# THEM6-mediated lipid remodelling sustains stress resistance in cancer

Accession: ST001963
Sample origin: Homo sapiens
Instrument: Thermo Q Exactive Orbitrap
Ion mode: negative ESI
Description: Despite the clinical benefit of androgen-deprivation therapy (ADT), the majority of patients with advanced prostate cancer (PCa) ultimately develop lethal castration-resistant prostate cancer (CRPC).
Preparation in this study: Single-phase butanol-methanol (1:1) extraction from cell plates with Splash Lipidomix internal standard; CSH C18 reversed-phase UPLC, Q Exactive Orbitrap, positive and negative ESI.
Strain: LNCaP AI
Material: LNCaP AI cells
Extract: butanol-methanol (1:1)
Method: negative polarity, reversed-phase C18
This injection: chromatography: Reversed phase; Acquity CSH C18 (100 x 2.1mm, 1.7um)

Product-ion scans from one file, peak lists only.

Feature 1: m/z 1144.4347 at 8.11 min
<80.9825, 15> <96.9698, 59> <174.0979, 16> <198.9181, 60> <216.9290, 100> <220.1261, 14> <314.9056, 21> <330.2077, 15> <718.1885, 16> <991.6549, 18>

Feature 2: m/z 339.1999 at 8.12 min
<58.8660, 2> <62.7995, 2> <69.1986, 2> <90.6754, 3> <95.7317, 2> <101.6784, 2> <112.5694, 2> <176.4226, 3> <209.1037, 2> <339.1999, 100>

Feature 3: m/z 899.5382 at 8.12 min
<96.9600, 37> <275.9841, 8> <281.2487, 100> <309.2801, 94> <309.9763, 8> <409.3977, 9> <536.5490, 8> <801.5690, 55>

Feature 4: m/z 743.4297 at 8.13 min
<75.0005, 20> <78.9585, 22> <96.9696, 26> <104.1054, 21> <152.9957, 47> <227.2034, 31> <253.2177, 44> <255.2320, 100> <279.2343, 22> <281.2494, 38> <330.0516, 20> <337.0208, 24> <442.7639, 20> <645.4544, 89>

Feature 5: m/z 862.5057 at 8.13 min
<78.9587, 11> <96.9696, 4> <140.0117, 5> <152.9960, 14> <196.0383, 2> <205.1963, 1> <223.0012, 8> <241.0121, 33> <242.0161, 5> <259.0214, 1> <259.2431, 7> <279.2332, 43> <280.2362, 22> <281.2488, 44> <282.2518, 1> <283.2645, 38> <284.2677, 21> <297.0375, 4> <298.0410, 1> <303.2332, 100> <304.2351, 4> <305.2519, 1> <315.0486, 1> <419.2564, 8> <420.2611, 5> <478.2928, 8> <578.2820, 1> <581.3099, 4> <582.3148, 6> <600.3265, 1> <764.5269, 28> <765.5319, 1>

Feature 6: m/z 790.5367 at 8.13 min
<96.9692, 7> <241.2179, 8> <253.2174, 35> <269.2468, 7> <281.2485, 100> <285.2561, 8> <329.2492, 90> <399.9456, 8> <441.3183, 8> <578.2484, 9> <643.3258, 10>

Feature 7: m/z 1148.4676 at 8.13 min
<96.9697, 100> <164.9383, 12> <176.9361, 28> <194.9467, 23> <224.2851, 10> <300.7116, 11> <316.7921, 11> <366.6617, 13> <396.3745, 12> <614.3134, 13> <749.4085, 12> <854.5397, 49> <959.3452, 14>

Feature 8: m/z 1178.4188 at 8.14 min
<85.8728, 45> <89.8840, 38> <216.9294, 55> <295.9359, 44> <303.2321, 60> <418.2791, 68> <418.9850, 52> <884.4897, 100>

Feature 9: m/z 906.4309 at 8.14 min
<65.9594, 12> <96.9696, 15> <253.2178, 100> <255.2341, 52> <283.2636, 23> <516.1920, 14> <562.3527, 13> <623.1566, 14> <626.3849, 13> <688.4904, 48> <808.4548, 24>

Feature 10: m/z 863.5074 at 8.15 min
<78.9586, 15> <96.9695, 5> <140.0120, 8> <152.9954, 14> <171.0752, 3> <223.0013, 13> <241.0122, 31> <242.0149, 4> <243.0156, 4> <254.9906, 3> <259.2436, 4> <279.2337, 26> <280.2356, 29> <281.2487, 72> <282.2523, 40> <283.2654, 35> <284.2679, 21> <303.2336, 100> <304.2364, 82> <409.0433, 4> <419.2571, 5> <420.2616, 5> <582.3090, 5> <628.9263, 3> <765.5292, 44>

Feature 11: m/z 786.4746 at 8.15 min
<78.9588, 24> <96.9698, 6> <152.9960, 55> <253.2175, 46> <254.2202, 1> <255.2333, 13> <277.2169, 1> <279.2333, 39> <280.2349, 1> <281.2493, 16> <283.2646, 100> <284.2674, 4> <309.2812, 1> <415.2231, 6> <417.2423, 4> <419.2574, 38> <420.2581, 1> <435.2517, 3> <437.2671, 17> <688.4936, 10> <699.5001, 33> <699.6206, 1> <700.5032, 3>

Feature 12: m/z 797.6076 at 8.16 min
<78.9589, 1> <168.0438, 2> <224.0701, 1> <241.2174, 36> <242.2199, 1> <288.2929, 100> <289.2960, 5> <466.2939, 4> <737.5869, 19> <738.5892, 1>

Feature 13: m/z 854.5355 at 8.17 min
<78.9587, 29> <96.9696, 100> <279.2315, 3>

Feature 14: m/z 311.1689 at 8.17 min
<183.0118, 2> <228.0102, 1> <253.0003, 1> <311.1691, 100>

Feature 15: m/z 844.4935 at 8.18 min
<66.9001, 3> <78.9587, 7> <96.9696, 17> <137.9021, 4> <229.1972, 6> <243.7393, 4> <262.2298, 4> <283.2437, 38> <323.3911, 4> <327.2336, 100> <376.3482, 4> <418.2751, 6> <436.2832, 37> <448.2951, 4> <651.0388, 4> <746.5157, 52>

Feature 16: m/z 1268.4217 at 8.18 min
<96.9696, 25> <158.8594, 4> <176.9352, 6> <198.9184, 48> <216.9288, 100> <314.9056, 22> <389.4305, 5> <439.1431, 5> <449.6956, 6> <620.4641, 6> <729.4592, 5> <1104.3727, 6> <1126.0693, 5>

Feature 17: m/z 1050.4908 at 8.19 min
<78.9587, 34> <96.9696, 100> <176.9364, 27> <194.9464, 22> <251.0430, 2> <535.2449, 2> <565.4402, 2> <643.7668, 2> <854.5377, 17>

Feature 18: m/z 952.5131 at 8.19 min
<78.9587, 24> <96.9696, 100> <101.0415, 1> <161.9810, 1> <176.9362, 16> <182.1255, 1> <194.9464, 12> <397.1399, 1> <501.9540, 1> <777.8277, 1> <854.5369, 2> <885.0519, 1>

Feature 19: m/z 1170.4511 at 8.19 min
<96.9698, 35> <176.9363, 6> <194.9476, 4> <198.9182, 47> <216.9285, 100> <246.8447, 3> <273.2632, 4> <296.8909, 5> <297.7845, 3> <314.9059, 14> <388.1850, 3> <394.7083, 4>

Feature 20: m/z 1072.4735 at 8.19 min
<78.9587, 22> <93.0093, 4> <96.9697, 48> <131.8217, 4> <144.1287, 4> <176.9364, 9> <198.9181, 84> <216.9290, 100> <363.2035, 4> <850.6451, 5> <867.2482, 5>

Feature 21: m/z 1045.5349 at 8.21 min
<78.9586, 29> <96.9696, 100> <129.1542, 5> <176.9359, 28> <194.9464, 25> <218.7747, 5> <354.1890, 5> <450.1012, 5> <484.1696, 5> <789.9655, 6> <849.5806, 8>

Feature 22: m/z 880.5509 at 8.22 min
<78.9587, 32> <96.9696, 100> <324.0432, 1> <635.6031, 2>

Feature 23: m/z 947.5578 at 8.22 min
<73.9293, 3> <78.9587, 26> <96.9696, 100> <130.0875, 4> <159.0708, 5> <176.9360, 17> <179.0424, 4> <194.9463, 8> <871.3082, 5>

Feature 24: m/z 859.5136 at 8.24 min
<83.0953, 2> <96.9600, 12> <152.9958, 17> <171.0067, 3> <255.2333, 32> <269.2487, 17> <281.2489, 63> <295.2646, 100> <296.2671, 4> <364.9689, 3> <483.2784, 3> <693.2914, 4> <761.5370, 74>

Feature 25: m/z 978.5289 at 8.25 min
<78.9588, 31> <96.9696, 100> <143.1052, 3> <172.9484, 3> <176.9361, 15> <194.9470, 6> <863.6453, 4>

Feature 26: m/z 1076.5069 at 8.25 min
<78.9586, 27> <87.8817, 3> <96.9696, 100> <153.1073, 3> <176.9371, 12> <194.9471, 21> <252.1965, 4> <630.7093, 4> <638.2540, 4> <880.5494, 20>

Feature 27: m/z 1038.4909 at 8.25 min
<78.9587, 36> <85.9323, 4> <96.9696, 100> <176.9362, 22> <194.9462, 22> <214.1565, 5> <557.5638, 6> <595.4435, 6> <842.5427, 9> <867.4858, 5>

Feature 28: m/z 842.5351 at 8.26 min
<78.9588, 28> <96.9696, 100> <421.3710, 3> <747.7407, 3> <786.3640, 4>

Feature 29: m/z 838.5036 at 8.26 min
<66.9058, 1> <78.9585, 3> <96.9698, 2> <152.9960, 6> <175.1687, 1> <276.7014, 1> <279.2330, 100> <280.2329, 2> <281.2486, 35> <309.2788, 6> <335.2972, 1> <350.2847, 2> <376.4368, 1> <450.7354, 1> <653.7679, 2> <731.0281, 2> <740.5256, 21> <751.5250, 2>

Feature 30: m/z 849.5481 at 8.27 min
<75.9582, 12> <78.9588, 23> <96.9696, 100> <152.9961, 16> <241.0116, 29> <256.9468, 13> <267.2326, 28> <283.2655, 45> <447.2977, 14> <586.2885, 15> <631.2750, 14> <758.8777, 16> <765.6502, 14> <849.5553, 70>
